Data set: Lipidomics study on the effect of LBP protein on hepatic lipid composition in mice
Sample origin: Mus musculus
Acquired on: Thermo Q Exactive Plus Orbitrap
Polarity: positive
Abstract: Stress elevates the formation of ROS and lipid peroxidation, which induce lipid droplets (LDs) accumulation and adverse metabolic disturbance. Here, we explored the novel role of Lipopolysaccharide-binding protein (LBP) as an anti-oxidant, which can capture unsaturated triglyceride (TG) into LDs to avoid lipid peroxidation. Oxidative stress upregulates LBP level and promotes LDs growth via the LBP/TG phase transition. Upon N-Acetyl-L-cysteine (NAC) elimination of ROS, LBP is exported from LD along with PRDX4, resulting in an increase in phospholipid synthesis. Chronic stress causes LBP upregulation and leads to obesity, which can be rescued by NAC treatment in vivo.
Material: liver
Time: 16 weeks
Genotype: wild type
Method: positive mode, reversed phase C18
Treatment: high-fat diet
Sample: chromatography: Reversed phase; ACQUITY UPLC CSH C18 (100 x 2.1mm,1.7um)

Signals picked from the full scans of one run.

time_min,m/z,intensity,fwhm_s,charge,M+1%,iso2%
10.45,796.587,1.6e6,6,-,-,-
10.45,1240.355,1.4e6,5,2,139,-
10.45,301.540,1.4e6,9,-,-,-
10.45,736.546,1.3e6,6,1,41,-
10.45,786.217,1.2e6,8,1,59,-
10.45,1235.881,1.2e6,6,-,-,-
10.45,787.017,1.1e6,8,-,-,-
10.45,1232.873,9.2e5,5,-,-,-
10.45,1191.896,8.2e5,5,-,-,-
10.45,202.149,6.5e5,8,-,-,-
10.45,1546.183,6.1e5,5,-,-,-
10.45,1199.381,5.9e5,6,-,-,-
10.45,327.079,5.2e5,6,-,-,-
10.45,202.394,4.4e5,9,-,-,-
10.45,757.563,4.3e5,10,-,-,-
10.45,815.630,4.2e5,10,-,-,-
10.45,309.207,3.4e5,78,-,-,-
10.47,685.439,2.0e6,9,1,41,-
10.47,301.548,1.4e6,7,-,-,-
10.47,748.588,1.3e6,9,-,-,-
10.47,878.580,9.1e5,9,-,-,-
10.47,1471.034,7.0e5,5,-,-,-
10.47,848.058,6.6e5,6,-,-,-
10.47,928.537,6.5e5,8,-,-,-
10.47,944.563,5.7e5,10,-,-,-
10.47,893.562,5.7e5,9,-,-,-
10.47,538.166,3.7e5,41,-,-,-
10.47,353.270,3.0e5,10,-,-,-
10.47,482.408,2.9e5,12,-,-,-
10.49,707.493,8.2e5,9,-,-,-
10.49,245.227,2.5e5,18,-,-,-
10.51,613.483,2.2e6,5,1,35,-
10.51,740.524,1.5e6,6,-,-,-
10.51,877.806,4.8e5,10,-,-,-
10.51,330.265,2.0e5,10,-,-,-
10.54,735.577,6.7e5,8,-,-,-
10.54,880.835,6.5e5,8,-,-,-
10.54,1578.152,6.5e5,6,1,65,-
10.54,824.772,5.3e5,16,-,-,-
10.54,868.482,3.3e5,9,-,-,-
10.54,780.637,2.3e5,10,-,-,-
10.56,869.677,2.6e6,7,1,56,-
10.56,1486.090,1.6e6,5,1,98,-
10.56,1558.589,1.0e6,5,1,102,-
10.56,852.804,8.0e5,16,1,71,-
10.56,1574.054,6.9e5,5,1,84,-
10.56,809.655,6.6e5,5,-,-,-
10.56,1171.305,5.1e5,5,2,136,-
10.56,875.792,4.4e5,10,-,-,-
10.56,878.819,4.4e5,9,-,-,-
10.56,1528.137,3.6e5,5,1,101,-
10.56,249.186,2.9e5,9,-,-,-
10.56,588.476,2.7e5,9,-,-,-
10.56,202.648,2.3e5,5,-,-,-
10.56,236.168,2.2e5,16,-,-,-
10.56,283.264,1.6e5,57,-,-,-
10.58,820.624,2.8e6,6,1,56,27
10.58,855.664,1.6e6,7,1,54,-
10.58,301.543,9.0e5,8,-,-,-
10.58,788.034,8.3e5,8,-,-,-
10.58,852.508,5.7e5,9,1,36,-
10.58,1548.097,5.0e5,5,-,-,-
10.58,1569.580,4.7e5,5,-,-,-
10.58,419.317,4.4e5,39,-,-,-
10.58,1179.795,4.3e5,5,-,-,-
10.58,822.474,3.0e5,9,-,-,-
10.58,875.495,2.0e5,9,-,-,-
10.58,265.217,1.4e5,10,-,-,-
10.60,862.637,1.6e6,5,1,54,-
10.60,1512.106,5.8e5,6,1,105,-
10.60,1182.297,4.0e5,6,2,109,-
10.60,1190.281,3.5e5,6,-,-,-
10.60,1584.092,2.9e5,6,-,-,-
10.62,812.523,2.7e6,16,1,51,-
10.62,718.578,1.7e6,8,1,37,-
10.62,1580.067,9.0e5,9,1,121,60
10.62,791.615,6.5e5,5,-,-,-
10.62,816.552,5.4e5,8,-,-,-
10.62,632.530,2.5e5,18,-,-,-
10.62,836.540,2.0e5,9,-,-,-
10.65,880.509,6.5e5,10,1,49,-
10.65,689.515,5.9e5,4,-,-,-
10.65,663.499,4.1e5,4,-,-,-
10.65,874.491,3.7e5,10,-,-,-
10.65,773.591,2.8e5,5,-,-,-
10.65,780.555,2.4e5,13,-,-,-
10.65,710.521,1.5e5,10,-,-,-
10.67,748.589,1.5e6,8,1,45,-
10.67,617.517,7.9e5,5,1,42,-
10.67,661.555,6.7e5,5,-,-,-
10.67,337.275,5.1e5,10,-,-,-
10.67,685.440,3.1e5,6,-,-,-
10.67,599.506,2.5e5,6,-,-,-
10.67,856.586,1.3e5,12,-,-,-
10.69,1482.908,1.0e6,8,1,85,44
10.69,874.576,7.2e5,6,1,68,-
10.69,926.589,5.5e5,5,-,-,-
10.69,1500.940,3.2e5,5,1,65,-
10.69,629.458,2.8e5,5,-,-,-
10.69,209.403,2.0e5,5,-,-,-
10.69,615.491,1.5e5,16,-,-,-
10.69,209.408,1.0e5,5,-,-,-
10.71,902.589,2.1e6,5,1,56,19
10.71,1504.890,7.3e5,6,1,96,47
10.71,771.641,5.0e5,8,1,47,-
10.71,1451.110,3.7e5,5,-,-,-
10.71,896.571,3.7e5,5,-,-,-
10.71,919.579,3.4e5,7,-,-,-
10.71,425.787,2.2e5,5,-,-,-
10.71,291.197,1.7e5,335,-,-,-
10.71,793.622,1.5e5,5,-,-,-
10.71,295.264,1.1e5,13,-,-,-
10.73,203.152,2.4e6,7,2,14,-
10.73,203.158,1.4e6,7,-,-,-
10.73,835.104,1.2e6,5,1,27,-
10.73,203.402,1.2e6,7,-,-,-
10.73,767.607,7.4e5,7,-,-,-
10.73,203.409,7.0e5,7,-,-,-
10.73,871.672,6.6e5,8,1,45,-
10.73,1624.237,5.3e5,7,1,96,-
10.73,208.647,3.3e5,7,-,-,-
10.73,816.591,3.1e5,7,-,-,-
10.73,823.606,3.0e5,12,-,-,-
10.73,1168.734,2.6e5,5,-,-,-
10.73,1602.149,2.4e5,9,1,79,85
10.73,970.578,2.3e5,5,-,-,-
10.73,208.653,2.0e5,5,-,-,-
10.73,208.898,1.8e5,7,-,-,-
10.73,781.559,1.2e5,13,-,-,-
10.73,763.429,1.1e5,7,-,-,-
10.75,794.610,1.7e6,7,1,55,-
10.75,1556.169,7.4e5,5,1,129,-
10.75,856.657,7.2e5,8,1,50,-
10.75,835.287,5.5e5,7,-,-,-
10.75,728.953,5.4e5,5,2,90,-
10.75,710.576,3.3e5,5,-,-,-
10.75,747.925,3.1e5,8,2,102,-
10.75,755.911,2.4e5,8,2,99,-
10.75,777.651,1.9e5,5,-,-,-
10.75,213.113,1.7e5,26,-,-,-
10.75,341.234,1.4e5,15,-,-,-
10.75,265.181,1.4e5,30,-,-,-
10.75,243.160,1.2e5,13,-,-,-
10.77,1473.920,1.8e6,7,1,77,34
10.77,796.585,1.5e6,8,1,47,14
10.77,1488.107,1.4e6,5,1,97,-
10.77,782.512,8.8e5,7,1,57,-
10.77,603.538,8.6e5,8,1,43,-
10.77,1510.087,8.0e5,5,1,86,60
10.77,1579.154,5.5e5,5,1,96,49
10.77,845.676,3.9e5,7,-,-,-
10.77,711.574,3.3e5,7,-,-,-
10.77,1123.210,2.4e5,5,2,135,-
10.77,844.482,1.7e5,7,-,-,-
10.77,210.134,1.4e5,13,-,-,-
10.77,513.845,1.3e5,13,-,-,-
10.77,312.226,1.2e5,9,-,-,-
10.77,225.222,1.1e5,17,-,-,-
10.80,788.521,1.7e6,8,1,52,-
10.80,876.805,1.1e6,7,1,76,-
10.80,712.592,8.4e5,4,1,51,-
10.80,874.790,8.1e5,7,-,-,-
10.80,540.538,6.7e5,5,1,39,-
10.80,798.544,6.6e5,7,1,78,-
10.80,761.925,5.8e5,11,2,96,-
10.80,880.836,5.5e5,7,-,-,-
10.80,904.834,5.1e5,7,1,54,-
10.80,902.820,4.2e5,11,-,-,-
10.80,822.602,4.0e5,8,-,-,-
10.80,856.509,3.8e5,8,-,-,-
10.80,850.494,3.3e5,7,-,-,-
10.80,828.510,3.1e5,5,1,48,-
10.80,1133.700,3.0e5,7,2,158,-
10.80,831.663,2.2e5,5,-,-,-
10.80,866.465,2.0e5,7,-,-,-
10.80,900.805,1.9e5,4,-,-,-
10.80,828.555,1.9e5,7,-,-,-
10.80,820.527,1.8e5,7,-,-,-
10.80,227.202,1.7e5,33,-,-,-
10.80,300.263,1.5e5,98,-,-,-
10.80,239.165,1.1e5,20,-,-,-
10.80,221.155,1.0e5,15,-,-,-
10.80,219.212,1.0e5,32,-,-,-
10.82,846.602,1.8e6,5,1,56,-
10.82,742.576,7.1e5,7,-,-,-
10.82,452.485,6.4e5,5,-,-,-
10.82,562.520,3.8e5,5,-,-,-
10.82,879.744,2.1e5,12,-,-,-
10.82,796.526,1.6e5,7,-,-,-
10.82,858.764,1.6e5,26,-,-,-
10.82,883.773,1.5e5,8,-,-,-
10.82,764.527,9.8e4,32,-,-,-
10.84,629.458,2.5e5,6,1,51,-
10.84,885.791,1.3e5,8,-,-,-
10.87,768.592,6.6e5,7,1,45,-
10.89,1253.814,2.4e5,10,1,74,-
10.89,1237.821,2.1e5,6,-,-,-
10.91,686.575,2.4e6,7,1,44,23
10.91,1072.314,8.3e5,6,1,96,92
10.91,1101.327,1.9e5,6,-,-,-
10.93,508.584,6.7e5,7,1,44,-
10.93,288.923,5.1e5,30,-,-,-
10.96,796.625,2.2e6,7,1,53,14
10.96,705.489,2.2e6,7,1,47,17
10.96,712.592,1.2e6,7,1,47,14
10.96,778.575,6.6e5,18,1,53,-
10.96,601.484,4.2e5,7,1,39,-
10.96,339.291,4.0e5,11,-,-,-
10.96,804.555,3.5e5,8,-,-,-
10.96,596.529,2.6e5,6,-,-,-
10.96,822.641,2.5e5,8,1,64,-
10.96,818.607,2.4e5,7,-,-,-
10.96,800.560,1.6e5,11,-,-,-
10.96,826.536,1.4e5,6,-,-,-
10.96,556.445,1.0e5,28,-,-,-
10.96,380.216,1.0e5,26,-,-,-
10.98,772.624,3.6e5,8,-,-,-
10.98,715.531,2.0e5,6,1,57,-
10.98,710.575,1.5e5,7,-,-,-
10.98,356.911,1.2e5,26,-,-,-
11.00,774.321,4.0e5,5,1,31,-
11.00,574.520,1.5e5,5,-,-,-
11.00,829.729,1.2e5,19,1,73,-
11.03,816.555,1.9e6,7,1,50,15
11.03,822.602,7.6e5,7,1,45,-
11.03,766.616,5.6e5,8,1,52,-
11.03,780.592,2.8e5,7,1,41,-
11.03,906.525,1.8e5,5,-,-,-
11.03,436.344,1.8e5,25,-,-,-
11.03,890.590,1.3e5,7,-,-,-
11.05,627.500,6.3e5,7,1,40,9
11.05,622.544,3.0e5,8,1,45,-
11.05,452.485,2.9e5,8,1,38,-
11.05,804.630,2.4e5,5,1,54,-
11.05,928.605,1.8e5,5,1,57,-
11.05,540.538,1.4e5,7,-,-,-
11.05,876.591,1.2e5,6,-,-,-
11.07,792.556,2.7e6,7,1,48,-
11.07,860.618,1.2e6,7,1,50,-
11.07,814.537,1.0e6,7,1,44,-
11.07,884.619,5.9e5,7,1,59,19
11.07,882.524,2.9e5,7,1,56,-
11.07,643.474,1.6e5,8,-,-,-
11.07,629.556,1.1e5,10,-,-,-
11.09,820.601,1.0e5,8,-,-,-
11.12,550.631,6.2e5,8,1,42,-
11.12,732.558,2.2e5,8,1,49,-
11.12,826.637,1.9e5,8,-,-,-
11.14,774.545,2.5e6,7,1,51,13
11.14,796.527,1.0e6,7,1,47,-
11.14,702.547,6.1e5,7,1,41,-
11.14,864.514,2.9e5,6,1,44,-
11.14,853.684,1.4e5,6,-,-,-
11.14,724.530,1.3e5,6,-,-,-
11.14,858.495,1.3e5,6,-,-,-
11.14,932.503,1.2e5,6,-,-,-
11.16,778.579,8.9e5,7,1,53,-
11.16,804.555,7.0e5,7,1,47,-
11.16,772.625,4.8e5,7,1,49,-
11.16,826.538,2.8e5,6,1,61,-
11.16,716.599,1.3e5,8,-,-,-
11.16,873.735,9.7e4,18,-,-,-
11.19,301.218,4.2e5,6,-,-,-
11.19,601.498,2.8e5,6,-,-,-
11.19,616.510,2.5e5,6,-,-,-
11.19,540.450,1.3e5,14,-,-,-
11.19,584.565,9.8e4,7,-,-,-
11.21,579.442,1.3e5,6,-,-,-
11.23,563.467,4.8e5,6,1,31,-
11.23,707.507,4.6e5,6,-,-,-
11.23,226.953,3.5e5,29,-,-,-
11.26,692.535,7.8e5,7,1,23,-
11.26,852.575,5.2e5,7,1,47,-
11.26,800.561,2.7e5,12,1,50,-
11.26,920.561,1.3e5,5,-,-,-
11.28,617.517,7.0e5,7,1,46,-
11.28,1257.013,3.4e5,5,-,-,-
11.28,768.933,2.5e5,8,2,80,-
11.30,807.639,2.2e6,5,1,42,13
11.30,1470.911,1.1e6,7,1,72,33
11.30,826.635,9.3e5,7,1,51,21
11.30,1492.893,7.4e5,7,1,87,41
11.30,314.279,3.0e5,9,-,-,-
11.30,1487.938,2.4e5,5,-,-,-
11.30,361.275,2.1e5,8,-,-,-
11.30,704.563,1.9e5,7,-,-,-
11.30,875.626,1.8e5,5,-,-,-
11.30,742.616,1.7e5,5,-,-,-
11.30,754.934,1.1e5,5,-,-,-
11.32,1204.783,1.5e6,9,1,72,33
11.32,1209.739,9.6e5,8,1,66,28
11.32,599.506,7.2e5,8,1,52,-
11.32,605.457,5.4e5,7,1,42,-
11.32,849.614,5.2e5,8,1,44,-
11.32,846.673,4.9e5,9,-,-,-
11.32,643.534,4.5e5,7,-,-,-
11.32,549.490,4.2e5,8,-,-,-
11.32,613.562,2.9e5,9,-,-,-
11.32,285.244,2.6e5,12,-,-,-
11.32,1169.748,2.5e5,7,1,64,-
11.32,1231.720,2.4e5,12,1,88,-
11.32,823.609,1.9e5,9,-,-,-
11.32,776.563,1.3e5,6,-,-,-
11.32,812.549,1.1e5,37,-,-,-
11.35,878.590,2.8e6,8,1,55,21
11.35,811.103,1.6e6,5,-,-,-
11.35,1187.755,9.2e5,8,1,71,31
11.35,754.579,7.5e5,7,1,75,-
11.35,847.672,7.2e5,6,1,36,-
11.35,1453.127,7.1e5,5,1,103,50
11.35,832.656,6.9e5,6,-,-,-
11.35,796.112,6.2e5,5,-,-,-
11.35,1598.215,5.8e5,4,-,-,-
11.35,1576.232,5.7e5,5,1,102,58
11.35,946.577,3.8e5,9,1,81,-
11.35,895.580,3.6e5,8,1,43,-
11.35,202.647,3.3e5,6,-,-,-
11.35,888.545,3.3e5,8,1,54,-
11.35,414.288,2.6e5,8,-,-,-
11.35,956.531,2.4e5,8,-,-,-
11.35,940.561,2.2e5,9,-,-,-
11.35,780.595,2.2e5,8,-,-,-
11.35,960.498,2.0e5,8,-,-,-
11.35,202.653,1.9e5,6,-,-,-
11.35,283.228,1.8e5,12,-,-,-
11.35,202.898,1.7e5,6,-,-,-
11.35,270.216,1.6e5,18,-,-,-
11.35,298.247,1.5e5,110,-,-,-
11.35,917.598,1.5e5,6,-,-,-
11.35,257.176,1.3e5,85,-,-,-
11.35,225.113,1.3e5,11,-,-,-
11.35,325.239,1.1e5,98,-,-,-
11.35,447.349,1.1e5,73,-,-,-
11.37,864.651,8.1e5,8,1,54,-
11.37,728.562,5.3e5,7,1,42,-
11.37,872.571,4.7e5,8,1,45,-
11.37,800.111,4.6e5,6,2,86,-
11.37,868.561,4.5e5,8,1,58,47
11.37,930.551,4.1e5,8,1,49,-
11.37,908.572,3.2e5,8,1,52,-
11.37,413.787,2.9e5,8,-,-,-
11.37,730.578,2.6e5,6,-,-,-
11.37,822.637,2.2e5,5,-,-,-
11.37,780.555,2.2e5,9,-,-,-
11.37,886.635,1.5e5,6,-,-,-
11.37,790.671,1.5e5,7,-,-,-
11.37,894.569,1.2e5,5,-,-,-
11.37,259.155,1.0e5,96,-,-,-
11.39,860.618,2.4e6,7,1,57,15
11.39,691.531,1.7e6,7,1,57,-
11.39,686.575,1.4e6,7,1,50,-
11.39,820.587,1.1e6,7,1,46,14
11.39,818.569,1.1e6,5,1,49,-
11.39,714.608,3.8e5,5,1,62,-
11.39,840.549,3.6e5,5,-,-,-
11.39,876.590,3.5e5,5,-,-,-
11.39,301.542,3.5e5,7,-,-,-
11.39,928.605,2.4e5,5,-,-,-
11.39,824.615,1.8e5,11,-,-,-
11.39,281.176,1.6e5,13,-,-,-
11.39,278.221,1.2e5,106,-,-,-
11.39,328.249,1.1e5,38,-,-,-
11.41,833.655,1.6e6,8,1,49,16
11.41,311.259,4.8e5,16,-,-,-
11.41,707.506,4.1e5,5,-,-,-
11.41,780.631,2.0e5,9,-,-,-
11.43,770.573,7.3e5,7,1,51,-
11.43,901.642,1.4e5,7,-,-,-
11.43,243.124,1.2e5,107,-,-,-
11.46,466.500,2.4e5,5,-,-,-
11.48,807.639,1.3e6,8,1,54,12
11.48,905.608,1.8e5,12,-,-,-
11.50,876.805,5.8e5,5,1,61,-
11.50,875.626,2.2e5,7,-,-,-
11.52,1115.111,3.0e5,5,1,73,-
11.52,677.516,1.2e5,5,-,-,-
11.52,255.160,9.8e4,92,-,-,-
11.55,683.487,1.7e6,5,1,33,-
11.55,593.517,9.9e5,7,1,37,-
11.55,263.238,6.1e5,19,1,20,-
11.55,694.638,4.8e5,5,1,47,-
11.55,673.457,4.6e5,7,1,41,-
11.55,677.469,4.5e5,7,1,41,-
11.55,745.459,3.6e5,5,1,48,-
11.55,730.577,3.4e5,7,1,40,-
11.55,735.451,2.9e5,5,-,-,-
11.55,624.240,2.2e5,11,1,52,-
11.55,680.620,2.0e5,6,-,-,-
11.55,813.446,1.8e5,5,-,-,-
11.55,757.430,1.6e5,5,-,-,-
11.55,824.656,1.2e5,5,-,-,-
11.55,614.488,1.1e5,36,-,-,-
11.55,280.098,1.1e5,22,-,-,-
11.55,651.574,1.1e5,6,-,-,-
11.55,661.495,1.0e5,8,-,-,-
11.55,331.286,1.0e5,20,-,-,-
11.55,272.946,1.0e5,58,-,-,-
11.57,778.578,8.6e5,6,1,44,-
11.57,846.641,3.5e5,5,-,-,-
11.57,301.545,2.7e5,11,-,-,-
